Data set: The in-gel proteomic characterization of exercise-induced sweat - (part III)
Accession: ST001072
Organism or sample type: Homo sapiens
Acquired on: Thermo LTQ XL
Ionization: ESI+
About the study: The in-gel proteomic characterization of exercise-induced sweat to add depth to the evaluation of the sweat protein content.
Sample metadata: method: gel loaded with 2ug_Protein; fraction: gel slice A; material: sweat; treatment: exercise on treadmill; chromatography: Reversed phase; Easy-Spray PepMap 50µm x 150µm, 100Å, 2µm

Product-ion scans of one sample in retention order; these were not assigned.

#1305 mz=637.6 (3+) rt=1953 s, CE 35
620.4 100
619.2 70
602.3 42
777.6 32
627.7 31
624.5 25
616.6 24
573.2 23
761.8 23
601.0 20
625.8 19
390.2 18
576.9 18
615.1 17
401.7 17
628.7 17
726.0 17
831.1 17
752.6 16
621.3 16
611.2 16
797.3 14
600.2 14
787.7 13
447.5 12
756.1 12
567.4 11
609.3 11
612.9 11
480.4 10
822.6 10
608.3 10
845.9 10
524.2 10
732.8 10
1021.4 10

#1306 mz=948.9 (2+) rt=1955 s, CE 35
930.5 100
778.5 68
1435.6 51
1434.5 50
1118.5 47
777.5 45
1117.4 36
761.4 31
760.3 29
753.4 28
779.4 26
1116.5 25
690.4 24
789.3 24
1433.2 24
1003.6 23
931.7 23
916.8 21
917.5 20
780.3 19
754.2 18
691.6 17
889.6 16
763.6 15
1506.0 15
447.3 15
1164.6 15
939.5 15
1448.5 15
448.4 15
892.4 15
873.9 14
1004.6 14
1205.6 14
934.1 13
1506.8 13

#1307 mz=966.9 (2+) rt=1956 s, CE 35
949.8 100
945.3 88
936.8 53
958.3 52
921.5 41
799.5 34
922.2 34
936.0 31
770.4 30
1472.8 27
808.2 27
952.3 27
843.5 23
948.9 22
1543.7 21
1544.8 20
1473.8 19
844.3 16
913.4 16
912.5 15
1163.8 15
899.8 15
927.3 14
1156.5 14
772.4 13
777.5 13
1164.7 12
690.5 12
1657.7 12
773.1 11
1658.7 11
1185.7 11
1741.7 10
941.0 10
940.3 10
923.4 10

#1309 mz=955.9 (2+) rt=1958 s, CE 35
777.5 100
690.4 46
890.5 39
1116.5 38
1450.8 29
1134.5 29
447.3 27
1163.6 26
938.6 24
1003.5 24
778.5 24
1521.7 18
1464.6 17
1221.5 17
1203.5 16
1446.6 15
1292.7 15
633.4 15
1451.9 14
1465.5 11
1117.6 11
730.3 10
691.5 10
1164.7 10
1135.6 10
1447.7 10
891.6 9
937.9 9
1432.7 9
1522.8 9
1393.8 9
1293.7 8
759.4 7
1021.4 7
832.7 7
1004.6 7

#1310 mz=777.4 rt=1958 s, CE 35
759.4 100
760.5 67
633.4 35
447.3 27
742.5 18
741.5 17
586.3 13
715.5 13
733.6 13
276.2 11
747.4 9
716.5 9
585.3 8
390.2 8
690.5 7
568.3 6
603.3 6
724.5 6
698.4 6
630.4 5
642.4 5
567.2 4
457.2 3
558.2 3
616.4 3
732.7 3

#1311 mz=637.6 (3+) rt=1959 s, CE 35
447.2 100
690.5 99
777.4 96
567.8 81
625.7 74
611.2 64
1021.4 52
732.9 37
602.4 35
390.3 35
761.5 33
717.1 33
616.7 31
511.3 28
619.4 27
824.2 27
752.4 25
1134.4 24
620.4 23
621.6 21
615.6 18
759.6 18
461.3 17
725.9 17
823.4 16
890.4 16
832.4 15
389.3 15
788.0 15
797.1 14
558.6 14
868.9 13
672.6 12
628.3 12
745.2 11
622.5 11

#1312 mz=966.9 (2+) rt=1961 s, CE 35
949.8 100
945.1 97
936.2 70
949.0 59
843.7 58
921.5 54
1472.7 49
770.4 46
1543.8 45
922.2 43
799.4 41
912.7 41
958.3 39
927.9 31
807.9 29
1473.8 26
940.7 25
952.3 24
777.5 24
1486.7 22
1163.6 22
923.4 21
1730.7 20
899.4 19
1776.8 19
1544.8 19
808.7 18
772.5 18
1415.6 18
1156.6 16
1185.6 15
1758.8 13
1657.7 13
690.4 13
943.7 13
937.2 13

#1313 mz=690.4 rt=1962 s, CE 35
672.6 100
655.5 98
673.5 70
447.3 53
671.8 27
628.5 20
654.4 18
276.1 17
629.4 13
646.6 13
390.2 11
633.4 10
637.4 10
611.4 8
498.2 8
516.3 7
471.2 6
499.2 6
373.4 5
412.4 5
645.7 5
644.3 4
395.3 4
429.4 4
454.1 4
258.2 4
453.0 4
216.0 3

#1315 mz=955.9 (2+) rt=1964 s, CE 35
777.4 100
690.5 50
1116.5 36
890.5 34
1450.8 33
1134.4 33
1163.6 30
1464.6 27
938.0 26
1003.6 25
447.3 23
1521.7 21
1446.6 20
1221.5 20
1203.5 19
1292.6 19
633.5 13
1432.7 11
730.3 11
1393.8 9
1278.6 8
1260.5 7
938.7 7
759.5 7
1021.6 7
1503.8 6
1736.8 6
1098.5 5
796.9 5
390.2 5
1635.7 5
823.6 4
443.1 4
601.3 4
832.4 4
461.2 4

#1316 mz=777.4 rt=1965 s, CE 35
759.5 100
760.4 78
633.4 38
447.3 30
742.4 20
741.4 18
586.3 15
715.5 15
733.4 13
276.1 12
747.6 10
716.4 9
585.3 9
390.2 9
758.8 8
724.4 8
690.5 8
630.4 6
698.4 6
568.3 6
603.4 6
642.4 5
732.6 4
373.3 4
567.3 4
558.2 4
731.5 3
388.2 3

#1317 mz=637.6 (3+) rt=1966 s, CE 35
620.3 100
619.1 43
602.4 41
621.9 24
628.0 23
615.9 21
618.3 21
578.1 15
592.5 15
622.9 14
537.4 14
612.7 13
624.1 13
401.8 12
617.0 12
629.0 12
761.9 12
610.2 12
463.1 11
627.0 10
585.7 10
590.6 10
607.9 9
386.3 9
601.2 9
544.6 9
814.2 9
832.5 8
481.1 8
574.2 8
572.6 8
570.4 8
722.4 8
777.4 8
609.0 7
611.3 7

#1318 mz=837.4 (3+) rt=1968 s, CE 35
1154.5 100
1003.2 66
635.2 60
807.7 56
897.5 54
1026.5 43
825.7 42
506.2 36
1242.7 36
819.3 35
1224.6 33
820.0 27
1095.5 27
1113.7 27
982.5 25
1046.5 23
798.5 23
1268.6 23
742.9 22
1145.0 22
782.5 20
626.0 19
1000.5 19
1090.3 19
898.5 19
1153.8 17
938.8 17
1136.7 17
1118.9 17
699.4 16
756.3 15
1134.8 15
1243.6 15
1027.6 14
700.1 13
1145.6 13

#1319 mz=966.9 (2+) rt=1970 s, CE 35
936.3 100
958.3 93
949.8 92
945.0 91
921.7 87
949.0 59
843.7 57
945.7 47
1472.7 44
770.3 44
912.7 38
1163.9 38
952.2 34
1543.7 31
808.0 30
799.5 29
777.6 29
1473.7 28
1544.8 26
923.4 25
940.7 23
1156.5 21
937.2 20
927.6 19
773.0 19
447.3 19
772.4 18
1758.8 17
1657.8 17
1128.5 16
1486.7 16
922.6 16
1314.7 15
690.4 14
944.0 13
1415.6 13

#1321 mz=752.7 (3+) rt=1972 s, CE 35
970.9 100
684.5 71
741.3 53
913.8 51
805.7 47
732.4 47
690.4 43
870.2 36
1034.8 35
1026.9 29
1026.0 27
735.4 21
962.0 20
740.7 19
678.7 17
719.3 10
731.8 9
682.5 8
734.5 8
726.7 8
683.7 8
691.9 8
861.3 7
713.5 7
914.6 6
1017.8 6
904.9 6
692.7 5
962.8 5
720.8 5
742.6 4
730.0 4
569.6 4
438.4 4
725.8 4
447.9 4

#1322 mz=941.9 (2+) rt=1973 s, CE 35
749.4 100
1116.5 47
1422.7 46
924.7 38
1134.5 36
923.9 36
1135.6 35
662.4 34
1464.6 30
419.3 29
750.5 29
862.5 27
1446.6 26
1423.8 24
1493.7 20
1264.7 19
1117.4 17
1203.5 17
1494.8 17
1221.4 16
1365.7 14
730.4 14
914.4 14
1136.7 13
1635.9 13
1465.8 13
586.4 12
1003.5 12
1447.7 11
1404.7 11
605.4 10
1405.7 10
1265.7 10
663.4 10
863.6 9
1475.7 9

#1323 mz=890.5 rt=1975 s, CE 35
872.6 100
873.5 51
690.3 42
871.6 25
777.5 21
447.3 17
633.4 17
854.4 17
855.5 16
828.6 9
846.6 7
759.4 7
655.3 7
837.4 6
672.6 6
698.5 5
390.4 5
825.5 5
860.5 5
829.5 5
811.5 5
699.5 5
615.4 4
826.5 4
743.4 4
276.3 4
673.5 4
670.7 4
755.5 3
680.4 3
716.5 3
844.5 3

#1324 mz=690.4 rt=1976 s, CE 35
672.5 100
655.5 79
673.4 70
447.3 41
628.3 21
654.7 21
646.3 17
276.2 15
629.5 15
390.2 14
671.8 11
633.4 9
499.3 9
644.2 8
498.2 8
637.3 8
471.3 7
671.0 6
611.5 6
481.2 6
638.4 5
455.2 5
653.9 5
373.3 4
516.4 4
412.3 4
470.5 4
503.4 4
678.3 4
454.3 4
258.1 4
395.3 3
680.7 3
453.2 3
599.4 3
657.7 3

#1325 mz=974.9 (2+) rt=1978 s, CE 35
953.1 100
944.2 45
956.9 35
929.5 19
920.5 13
907.4 12
931.2 12
935.3 12
921.9 10
957.7 8
898.5 8
960.1 7
930.2 6
943.4 6
952.0 5
911.7 5
922.8 4
947.9 3
938.3 3
951.0 3
777.4 3
913.2 3

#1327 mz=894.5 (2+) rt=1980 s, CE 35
1002.6 100
1131.6 51
768.4 25
1230.9 19
1641.7 14
639.3 14
786.3 14
750.4 13
787.4 8
657.3 8
1359.7 8
540.3 7
876.4 7
1230.3 6
621.4 5
1113.6 5
707.4 4
489.2 4
1428.7 4
1299.6 4
875.4 3
558.3 3

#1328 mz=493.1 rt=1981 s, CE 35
475.2 100
474.1 52
483.6 42
404.1 29
473.3 28
456.0 24
450.1 24
470.9 23
462.4 18
432.1 18
476.2 17
449.1 16
434.1 16
484.3 16
448.2 13
447.1 13
258.1 12
317.1 11
463.8 11
469.0 11
465.3 11
398.6 11
257.1 11
433.1 10
361.1 10
457.1 10
299.3 10
435.0 10
420.4 10
455.0 10
300.2 10
410.9 9
379.0 9
322.5 9
419.3 9
453.5 9

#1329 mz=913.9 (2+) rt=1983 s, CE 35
809.4 100
895.8 44
1000.5 41
896.7 33
887.4 31
810.5 30
722.4 29
791.5 16
1018.4 15
1001.5 14
1035.6 12
1087.5 9
792.4 8
900.3 8
891.8 8
723.5 8
774.4 8
1019.4 7
801.5 6
1105.4 6
447.3 6
888.5 6
904.4 6
982.4 6
800.5 5
886.6 5
704.5 5
883.2 5
665.4 5
1144.5 5
890.8 5
647.5 4
882.4 4
648.4 4
860.4 4
869.5 4

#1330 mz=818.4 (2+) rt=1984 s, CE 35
800.5 100
799.5 67
960.7 45
1073.6 42
760.5 34
801.4 23
789.9 18
1344.8 15
679.7 14
583.1 12
783.1 11
873.6 10
782.2 10
787.0 9
1186.7 9
530.2 9
754.5 8
619.0 8
788.5 8
961.7 7
658.4 7
796.1 7
545.3 7
676.5 6
703.6 6
772.0 6
785.9 6
727.1 6
645.2 5
733.2 5
790.6 5
1074.6 4
383.2 4
745.5 4
1147.5 4
773.5 4

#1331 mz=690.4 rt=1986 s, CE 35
655.4 100
672.5 97
673.4 88
447.3 49
671.6 32
654.4 29
628.4 19
276.2 18
629.5 15
390.3 15
646.5 13
633.5 11
611.5 10
499.3 9
516.3 9
637.4 9
498.3 8
471.3 7
680.4 6
373.3 6
481.2 6
638.4 6
599.3 6
681.3 5
644.5 5
453.1 5
454.4 5
412.2 5
395.4 5
643.6 4
645.7 4
429.5 4
677.8 4
675.4 4
627.3 4
455.2 4

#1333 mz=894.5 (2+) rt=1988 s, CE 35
1002.6 100
1131.6 50
1003.6 38
768.4 30
1230.6 25
1132.7 20
639.3 20
876.4 18
786.3 18
877.3 13
750.4 13
1641.8 13
1359.7 11
787.4 10
1231.7 10
540.3 10
1642.9 8
621.2 8
769.5 7
657.5 6
751.4 6
1131.0 6
658.5 5
558.3 5
788.1 5
1299.8 5
1360.8 5
489.2 4
1113.6 4
1428.7 4
778.7 3
640.3 3
1542.6 3
985.4 3
522.3 3

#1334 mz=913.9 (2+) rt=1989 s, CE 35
809.5 100
896.6 50
1000.5 41
810.5 38
895.8 36
887.4 32
722.4 32
1018.4 19
791.5 16
1001.4 12
1087.6 11
1035.6 10
792.4 9
447.3 8
982.4 8
774.4 7
888.4 7
891.6 7
665.4 7
1019.5 6
723.6 6
647.4 6
704.4 6
1105.5 6
801.4 6
878.5 6
1036.7 5
899.9 5
869.5 5
883.4 5
904.5 5
870.6 5
1144.5 5
877.4 4
892.3 4
860.3 4

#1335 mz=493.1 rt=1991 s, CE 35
475.1 100
474.1 82
432.1 29
404.2 23
483.3 22
456.4 21
433.1 19
464.1 19
484.5 18
476.1 18
391.1 17
446.9 17
457.3 16
449.1 16
463.4 16
420.4 14
377.4 14
403.2 14
435.3 13
455.5 13
448.2 12
408.2 12
468.5 11
376.2 11
477.9 11
451.0 11
257.4 10
393.2 10
423.9 10
317.4 10
428.3 9
258.2 9
434.1 9
454.0 9
379.1 9
472.9 8

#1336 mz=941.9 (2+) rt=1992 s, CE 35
749.4 100
923.3 59
924.2 57
1422.7 49
1464.6 46
662.3 43
1116.4 43
1134.5 37
1446.5 35
862.5 31
1135.5 30
1493.7 28
419.2 26
1404.7 21
1003.5 19
910.4 18
1264.7 18
1221.3 16
914.5 16
919.3 15
1203.6 15
1521.7 15
809.6 12
748.5 11
913.3 11
911.4 11
1564.8 11
777.6 10
730.3 10
1365.5 9
1475.6 9
879.8 9
869.3 8
908.5 8
882.7 8
714.4 8

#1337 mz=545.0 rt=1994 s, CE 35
509.0 100
334.0 23
526.2 12
310.0 12
527.1 11
466.0 7
450.0 7
467.0 5
525.5 4
485.0 4
535.1 3
424.0 3
333.0 3

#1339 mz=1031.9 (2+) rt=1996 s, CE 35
777.5 100
1450.8 39
690.5 36
1268.5 29
890.6 27
1286.5 26
1163.7 24
1521.7 24
1014.7 21
778.5 21
1451.8 19
447.3 19
1292.7 19
1598.7 14
1003.6 12
1155.4 12
1616.5 12
1355.5 11
1269.5 11
1393.7 11
633.4 11
1013.9 11
1522.9 10
882.3 10
1164.7 9
1432.8 9
1373.5 9
1287.5 8
1617.7 8
1592.8 8
1293.7 7
471.2 7
891.7 7
1599.7 7
542.1 6
691.5 6

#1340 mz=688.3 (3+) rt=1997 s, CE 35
643.8 100
777.4 64
676.4 61
670.3 60
633.5 56
447.3 52
678.8 41
1173.3 38
541.6 29
809.0 26
837.3 23
1013.7 21
669.4 20
799.9 19
706.9 18
672.4 18
673.5 17
613.1 17
587.3 16
890.4 15
1286.3 15
671.3 15
660.5 14
429.3 14
430.4 14
845.5 14
542.4 14
445.8 13
390.3 12
668.1 12
872.8 12
1430.6 12
759.5 11
795.1 11
573.8 11
808.4 10

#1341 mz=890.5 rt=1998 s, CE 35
872.5 100
873.6 53
690.4 39
777.5 21
855.6 18
447.3 17
854.5 15
871.6 14
633.3 13
846.5 9
828.5 8
698.3 6
829.6 6
837.5 6
825.5 5
759.5 5
699.3 5
655.4 5
390.4 5
799.0 5
680.4 4
860.5 4
276.3 4
598.2 3
671.5 3
811.5 3
743.6 3
681.4 3

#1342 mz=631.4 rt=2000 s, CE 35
613.3 100
614.2 76
612.3 62
621.9 58
587.3 47
586.4 44
516.5 42
608.4 40
600.4 35
616.5 28
551.3 28
569.2 28
603.4 26
402.6 25
500.0 24
559.4 24
602.4 24
605.2 22
525.2 21
395.8 21
584.2 20
610.5 20
615.9 20
573.3 20
588.0 19
504.2 18
306.2 18
430.4 18
526.1 17
557.7 17
601.3 17
622.5 16
485.6 15
484.4 15
474.5 15
401.3 15

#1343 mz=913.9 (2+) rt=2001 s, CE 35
809.5 100
895.9 57
1000.4 56
896.9 45
722.5 35
887.4 30
810.5 29
1018.5 19
808.9 19
791.5 17
1001.5 17
774.3 12
1035.7 10
1087.4 10
891.5 10
1151.7 10
888.3 9
447.3 8
801.3 7
904.7 7
792.5 7
723.6 7
900.4 7
647.5 6
1150.6 6
1019.4 6
704.5 6
982.5 6
800.3 5
899.7 5
1105.4 5
886.7 5
1144.5 5
877.5 5
878.4 5
882.1 5

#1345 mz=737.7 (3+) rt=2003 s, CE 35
905.2 100
726.4 74
896.8 69
997.8 65
710.9 64
1033.0 64
403.3 63
663.4 62
791.5 60
1033.6 53
766.7 52
561.0 51
962.2 50
991.5 43
878.6 43
1024.4 42
1120.7 37
1091.6 36
1025.2 34
516.3 34
774.9 34
848.5 29
839.8 26
1074.5 26
988.9 26
589.5 24
989.6 23
711.5 22
702.3 22
953.8 20
849.2 20
920.5 20
611.0 19
896.1 19
664.5 18
1034.6 18

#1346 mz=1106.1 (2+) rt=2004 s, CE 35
1091.6 100
1333.7 90
1547.8 77
878.4 63
1432.7 62
1220.6 61
956.8 56
1548.7 55
1089.1 52
991.6 52
779.4 44
1334.7 41
1092.7 36
1433.7 35
664.5 32
1221.6 25
1810.0 25
1808.9 25
1774.9 23
1660.9 22
551.2 20
1420.8 18
879.6 17
992.6 17
1661.8 16
861.5 15
403.3 15
1776.0 14
663.6 14
1695.9 14
920.5 12
1549.7 12
1291.7 12
988.9 11
791.5 11
1034.7 10

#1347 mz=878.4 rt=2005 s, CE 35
861.4 100
860.4 86
850.5 65
765.4 62
843.5 16
761.5 15
833.5 14
779.4 14
551.3 13
664.4 12
650.5 9
763.5 9
692.5 8
480.2 7
748.4 7
747.4 7
579.4 7
832.6 6
842.7 6
666.4 6
749.6 6
762.4 6
651.4 5
741.4 5
536.4 4
647.4 4
591.3 4
731.4 4
834.5 3
744.4 3
534.4 3
733.5 3
648.4 3
746.4 3
347.2 3
438.2 3

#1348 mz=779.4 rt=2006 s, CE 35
762.4 100
761.4 78
751.5 35
666.4 35
664.5 28
551.3 26
760.5 25
480.3 20
744.5 18
734.4 13
437.2 11
743.6 11
647.3 11
534.3 10
648.3 9
649.3 7
733.7 6
591.2 6
646.4 6
636.5 5
552.4 5
634.5 5
665.6 5
631.4 5
533.4 5
707.4 4
619.3 4
593.4 4
252.1 4
650.3 4
448.3 4
742.6 4
690.4 4
632.4 3
347.2 3
716.4 3

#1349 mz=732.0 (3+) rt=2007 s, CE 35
766.7 100
663.5 91
878.6 80
1024.7 61
1074.6 54
702.2 49
840.3 47
989.3 44
896.4 40
991.6 39
403.3 39
1033.6 37
516.4 32
560.9 32
791.5 31
658.8 31
1120.6 31
537.9 30
664.4 28
720.8 28
649.9 27
765.9 26
717.1 24
1016.1 23
879.6 23
897.2 23
1203.6 23
774.5 21
953.5 20
779.4 20
710.8 20
757.4 20
602.2 19
708.3 18
980.6 18
714.3 17

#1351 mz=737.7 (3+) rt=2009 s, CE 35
711.1 100
896.6 81
403.3 70
904.9 70
1033.1 69
1033.7 63
726.2 62
663.5 61
791.5 60
766.6 59
878.6 50
1024.4 48
561.0 48
905.6 47
774.8 45
848.7 45
997.5 40
1091.5 38
991.6 38
516.4 36
1120.7 35
1025.2 33
998.2 32
1074.6 29
988.9 29
546.5 27
839.9 27
953.7 27
702.3 25
589.5 25
962.5 24
611.1 23
920.5 23
667.6 22
646.4 21
664.5 21

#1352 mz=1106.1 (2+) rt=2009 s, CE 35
1091.5 100
1333.7 83
1547.8 75
1220.7 64
1432.8 63
956.8 61
878.5 57
1548.8 53
779.4 45
991.7 43
1334.7 42
1088.6 34
1808.9 34
1089.4 33
1092.6 30
664.5 25
1433.9 24
1775.0 21
1660.9 21
1420.6 20
1221.7 19
1809.9 18
879.6 18
551.3 18
997.8 18
663.6 18
1695.7 16
992.7 14
1661.9 14
403.4 14
1775.9 14
1033.5 13
861.5 13
1087.8 13
1291.5 12
860.5 12
